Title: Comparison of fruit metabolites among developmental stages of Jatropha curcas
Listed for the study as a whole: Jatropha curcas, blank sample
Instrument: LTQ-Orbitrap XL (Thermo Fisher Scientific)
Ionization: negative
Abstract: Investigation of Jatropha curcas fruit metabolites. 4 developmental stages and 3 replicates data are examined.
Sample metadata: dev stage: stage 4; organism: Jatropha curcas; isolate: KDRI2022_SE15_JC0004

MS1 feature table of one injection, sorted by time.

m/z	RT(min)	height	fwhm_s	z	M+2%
727.591	20.34	1.2e5	13	2	-
1134.070	20.34	1.1e5	8	2	-
970.576	20.34	1.0e5	9	-	-
1227.070	20.34	9.7e4	8	-	-
1103.881	20.34	9.2e4	11	-	-
539.038	20.34	8.0e4	9	-	-
663.020	20.38	2.8e5	11	2	-
166.998	20.38	2.3e5	15	-	-
553.023	20.38	1.2e5	11	-	-
544.030	20.38	1.2e5	15	2	-
1474.197	20.38	1.0e5	15	1	-
553.511	20.38	9.4e4	9	-	-
1299.644	20.38	8.8e4	9	2	-
831.089	20.38	8.8e4	13	1	-
175.025	20.38	8.7e4	13	-	-
846.581	20.38	8.3e4	9	2	-
1161.064	20.38	8.1e4	13	1	-
1061.083	20.41	3.4e5	11	2	-
797.046	20.41	1.4e5	36	-	-
576.038	20.41	1.2e5	13	2	-
576.628	20.41	8.6e4	9	-	-
487.181	20.41	8.5e4	7	-	-
477.066	20.44	4.1e5	7	-	-
437.166	20.44	3.9e5	9	-	-
744.377	20.44	3.5e5	9	1	-
773.083	20.44	2.7e5	21	1	-
832.151	20.44	1.1e5	9	2	-
489.030	20.44	9.5e4	11	-	-
433.207	20.47	3.3e5	11	-	-
628.187	20.47	3.0e5	9	1	-
888.321	20.47	2.6e5	9	1	-
575.189	20.47	2.1e5	9	-	-
759.181	20.47	1.7e5	9	-	-
982.086	20.47	1.1e5	21	-	-
437.145	20.47	9.4e4	7	-	-
761.178	20.47	8.5e4	9	-	-
1285.634	20.47	7.5e4	13	2	-
466.001	20.47	7.4e4	17	-	-
1445.178	20.50	2.6e5	9	1	-
987.312	20.50	2.3e5	7	1	-
447.102	20.50	2.0e5	9	-	-
742.285	20.50	1.3e5	7	1	-
429.152	20.50	1.3e5	10	-	-
480.169	20.50	1.2e5	7	-	-
577.185	20.50	1.1e5	9	-	-
613.145	20.50	1.1e5	9	-	-
925.166	20.50	1.0e5	7	1	-
979.066	20.50	9.2e4	21	1	-
785.192	20.50	8.2e4	9	-	-
796.201	20.53	6.9e5	10	1	11
327.051	20.53	3.7e5	10	1	-
1343.291	20.53	3.1e5	5	-	-
357.061	20.53	2.7e5	9	-	-
510.088	20.53	2.1e5	12	1	-
483.069	20.53	2.0e5	12	1	28
581.114	20.53	1.7e5	9	-	-
1011.146	20.53	1.4e5	7	2	-
1244.299	20.53	1.3e5	7	-	-
537.088	20.53	1.3e5	10	-	-
429.082	20.53	7.5e4	9	-	-
1103.083	20.55	6.8e5	21	1	20
787.098	20.55	2.8e5	10	2	-
902.300	20.55	1.6e5	10	1	-
588.098	20.55	1.4e5	10	-	-
1001.291	20.55	1.4e5	7	-	-
589.168	20.55	1.3e5	9	-	-
447.081	20.55	1.3e5	9	-	-
401.108	20.55	8.4e4	9	-	-
553.191	20.58	6.2e5	10	1	-
355.103	20.58	1.6e5	12	-	-
1129.109	20.58	1.5e5	9	-	-
490.038	20.58	1.2e5	25	-	-
391.139	20.58	8.8e4	14	-	-
861.062	20.61	5.2e5	38	1	-
385.113	20.61	2.9e5	10	1	-
815.057	20.61	2.6e5	39	1	-
981.083	20.61	2.1e5	21	-	-
775.149	20.61	1.9e5	9	1	-
1159.128	20.61	9.5e4	9	1	-
405.212	20.61	9.3e4	9	-	-
1029.069	20.61	8.7e4	21	-	-
1078.254	20.61	7.3e4	9	-	-
593.149	20.64	4.0e5	10	1	-
440.928	20.64	3.9e5	33	-	-
551.038	20.64	2.0e5	28	2	-
735.285	20.64	1.3e5	14	-	-
384.078	20.67	2.2e5	28	-	-
569.074	20.67	2.0e5	33	-	-
442.924	20.67	1.9e5	24	1	-
1049.287	20.67	1.4e5	31	1	75
1321.645	20.67	1.3e5	19	-	-
983.099	20.67	9.9e4	17	-	-
215.032	20.67	9.2e4	22	-	-
877.330	20.67	8.3e4	50	-	-
623.139	20.70	5.0e5	9	1	-
438.930	20.70	3.3e5	26	1	-
926.242	20.70	1.5e5	11	-	-
571.071	20.70	1.4e5	35	-	-
1028.067	20.70	1.1e5	14	2	-
363.144	20.70	9.2e4	7	-	-
